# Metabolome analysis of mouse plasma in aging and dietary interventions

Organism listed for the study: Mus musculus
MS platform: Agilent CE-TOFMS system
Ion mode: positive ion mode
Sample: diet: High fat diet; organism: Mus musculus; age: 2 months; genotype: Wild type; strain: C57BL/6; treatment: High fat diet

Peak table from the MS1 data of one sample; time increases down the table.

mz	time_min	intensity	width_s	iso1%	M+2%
66.719	29.94	3.9e3	5	-	-
66.766	29.94	3.9e3	11	-	-
66.738	29.94	3.9e3	3	-	-
65.837	29.95	1.1e4	5	-	-
425.213	29.95	6.6e3	22	-	-
107.069	29.97	4.0e3	18	-	-
67.026	29.97	3.1e3	4	-	-
65.939	29.99	9.6e3	5	-	-
116.986	29.99	4.2e3	5	-	-
297.246	29.99	2.8e3	14	-	-
66.160	30.01	1.3e4	21	-	-
66.196	30.01	9.7e3	6	-	-
66.794	30.01	3.7e3	7	-	-
425.220	30.04	6.9e3	5	-	-
66.230	30.05	8.0e3	5	-	-
153.031	30.05	7.1e3	28	-	-
64.019	30.05	3.4e3	6	-	-
67.219	30.06	3.1e3	6	-	-
66.804	30.07	3.6e3	5	-	-
66.879	30.08	3.4e3	8	-	-
93.052	30.08	2.9e3	48	-	-
182.033	30.09	3.4e3	94	-	-
66.992	30.11	3.1e3	3	-	-
67.332	30.11	2.6e3	3	-	-
66.955	30.13	3.4e3	4	-	-
162.991	30.15	4.9e3	47	-	-
116.991	30.16	7.2e3	8	-	-
116.996	30.17	5.6e3	13	-	-
64.016	30.17	3.4e3	19	-	-
84.962	30.17	3.3e3	79	-	-
66.277	30.19	7.3e3	7	-	-
67.238	30.19	2.9e3	5	-	-
93.049	30.21	2.7e3	10	-	-
83.149	30.22	3.1e3	21	-	-
66.446	30.23	5.8e3	7	-	-
267.229	30.23	2.6e3	5	-	-
66.160	30.26	1.3e4	9	-	-
66.936	30.26	3.4e3	3	-	-
68.997	30.27	5.7e3	143	-	-
107.073	30.27	3.3e3	5	-	-
164.985	30.31	2.6e3	17	-	-
66.024	30.32	8.9e3	5	-	-
66.945	30.34	3.4e3	3	-	-
66.789	30.35	3.8e3	5	-	-
107.069	30.35	3.5e3	7	-	-
151.089	30.36	4.3e3	7	-	-
116.996	30.38	5.2e3	7	-	-
93.049	30.38	2.8e3	11	-	-
68.076	30.42	2.7e3	3	-	-
107.072	30.44	3.4e3	9	-	-
55.037	30.45	1.0e4	7	-	-
129.034	30.45	3.3e3	227	-	-
66.277	30.46	7.1e3	4	-	-
66.315	30.46	6.8e3	7	-	-
117.009	30.48	2.6e3	5	-	-
425.213	30.51	6.8e3	22	-	-
369.301	30.51	4.8e3	275	-	-
66.182	30.52	1.2e4	5	-	-
66.502	30.52	5.3e3	3	-	-
68.019	30.52	4.0e3	29	-	-
151.089	30.52	3.9e3	5	-	-
66.832	30.54	3.7e3	6	-	-
66.253	30.61	7.7e3	3	-	-
66.879	30.61	3.5e3	10	-	-
64.016	30.63	4.1e3	28	-	-
66.851	30.63	3.4e3	5	-	-
267.228	30.64	2.7e3	23	-	-
97.171	30.65	8.9e3	209	-	-
165.063	30.65	5.2e3	57	-	-
93.049	30.68	2.7e3	17	-	-
66.181	30.69	1.3e4	5	-	-
153.031	30.69	7.2e3	49	-	-
107.073	30.69	3.5e3	5	-	-
153.035	30.71	6.6e3	21	-	-
135.023	30.72	3.0e3	7	-	-
83.149	30.72	2.6e3	7	-	-
164.995	30.73	5.7e3	5	-	-
135.027	30.73	2.9e3	7	-	-
116.996	30.74	5.3e3	11	-	-
107.069	30.77	3.5e3	5	-	-
116.986	30.79	4.2e3	4	-	-
67.185	30.82	3.3e3	4	-	-
66.024	30.83	9.0e3	7	-	-
66.559	30.85	4.8e3	5	-	-
66.860	30.85	3.4e3	5	-	-
67.332	30.85	2.6e3	5	-	-
66.160	30.86	1.3e4	6	-	-
67.247	30.86	2.7e3	5	-	-
66.728	30.89	4.0e3	6	-	-
162.995	30.89	4.0e3	5	-	-
116.996	30.91	5.2e3	9	-	-
65.986	30.92	9.2e3	4	-	-
68.019	30.94	4.0e3	6	-	-
66.978	30.94	3.2e3	5	-	-
107.073	30.96	3.5e3	4	-	-
66.517	30.97	5.2e3	5	-	-
66.568	30.98	4.7e3	7	-	-
66.898	30.98	3.6e3	15	-	-
64.980	30.98	2.9e3	9	-	-
425.213	30.99	6.6e3	22	-	-
93.050	30.99	2.8e3	15	-	-
107.069	31.02	3.7e3	4	-	-
162.990	31.03	5.1e3	17	-	-
67.021	31.06	3.2e3	7	-	-
66.700	31.07	4.4e3	5	-	-
68.020	31.09	4.1e3	8	-	-
65.874	31.11	1.1e4	10	-	-
66.742	31.11	4.0e3	6	-	-
66.644	31.13	4.5e3	7	-	-
153.035	31.19	6.4e3	8	-	-
151.045	31.21	1.2e4	1236	-	-
97.216	31.21	2.6e3	4	-	-
55.037	31.22	1.1e4	11	-	-
93.049	31.23	2.8e3	14	-	-
182.038	31.24	2.8e3	7	-	-
66.160	31.28	1.3e4	11	-	-
66.024	31.28	8.9e3	6	-	-
66.230	31.28	8.1e3	4	-	-
107.072	31.28	3.8e3	19	-	-
66.028	31.33	8.9e3	4	-	-
68.023	31.33	4.0e3	11	-	-
68.076	31.35	2.6e3	7	-	-
65.884	31.37	1.1e4	5	-	-
153.031	31.37	6.9e3	45	-	-
162.991	31.37	5.6e3	13	20	-
97.203	31.37	3.5e3	9	-	-
84.962	31.37	3.2e3	58	-	-
87.080	31.37	3.0e3	8	-	-
135.027	31.38	3.3e3	59	-	-
116.996	31.39	5.6e3	10	-	-
66.695	31.39	4.2e3	5	-	-
182.033	31.39	3.3e3	37	-	-
297.245	31.42	3.0e3	12	-	-
66.427	31.43	6.1e3	7	-	-
297.239	31.44	2.8e3	16	-	-
425.219	31.46	6.5e3	7	28	-
64.018	31.49	3.8e3	37	-	-
182.038	31.49	2.7e3	9	-	-
162.995	31.53	4.3e3	11	-	-
66.992	31.53	3.2e3	7	-	-
65.944	31.54	9.5e3	6	-	-
425.213	31.57	6.5e3	7	-	-
68.024	31.57	4.1e3	4	-	-
67.190	31.59	3.1e3	4	-	-
66.926	31.62	3.3e3	7	-	-
65.762	31.63	1.3e4	7	-	-
107.069	31.69	3.5e3	9	-	-
55.037	31.72	1.1e4	15	-	-
297.239	31.73	2.9e3	23	-	-
425.213	31.74	6.8e3	9	-	-
64.017	31.74	3.5e3	30	-	-
68.997	31.76	5.9e3	91	-	-
97.170	31.76	4.1e3	6	-	-
65.865	31.77	1.1e4	5	-	-
65.920	31.79	9.8e3	5	-	-
97.173	31.81	4.0e3	15	-	-
66.455	31.82	5.6e3	7	-	-
67.323	31.84	2.6e3	9	-	-
162.991	31.85	4.6e3	31	-	-
107.073	31.85	3.9e3	33	-	-
425.219	31.86	6.3e3	6	-	-
116.996	31.86	5.2e3	6	-	-
67.025	31.86	3.2e3	4	-	-
87.081	31.86	2.7e3	29	-	-
385.291	31.87	2.8e3	99	-	-
67.280	31.87	2.6e3	5	-	-
68.022	31.88	4.2e3	21	-	-
97.212	31.88	2.6e3	8	-	-
97.170	31.89	3.9e3	6	-	-
68.076	31.92	2.6e3	4	-	-
425.213	31.94	6.6e3	9	-	-
66.719	31.95	4.2e3	5	-	-
151.095	32.02	4.7e3	83	-	-
67.342	32.02	2.6e3	10	-	-
67.162	32.03	3.5e3	18	-	-
457.353	32.04	3.0e3	223	-	-
66.691	32.07	4.4e3	3	-	-
182.033	32.07	2.9e3	11	-	-
116.996	32.08	6.0e3	7	-	-
162.995	32.08	4.1e3	11	-	-
135.023	32.08	3.1e3	20	-	-
66.978	32.09	3.1e3	3	-	-
67.285	32.09	2.7e3	6	-	-
425.220	32.12	6.7e3	18	-	-
87.081	32.13	2.8e3	7	-	-
64.980	32.13	2.7e3	10	-	-
66.662	32.18	4.3e3	6	-	-
66.160	32.19	1.3e4	3	-	-
55.037	32.19	1.1e4	23	-	-
67.021	32.21	3.4e3	8	-	-
64.019	32.22	3.5e3	8	-	-
83.149	32.23	2.8e3	18	-	-
66.230	32.24	8.1e3	8	-	-
67.209	32.24	3.0e3	5	-	-
66.521	32.29	5.0e3	7	-	-
66.347	32.31	6.7e3	5	-	-
84.962	32.31	3.2e3	77	-	-
297.245	32.31	2.7e3	4	-	-
162.991	32.32	4.1e3	9	-	-
66.955	32.32	3.1e3	5	-	-
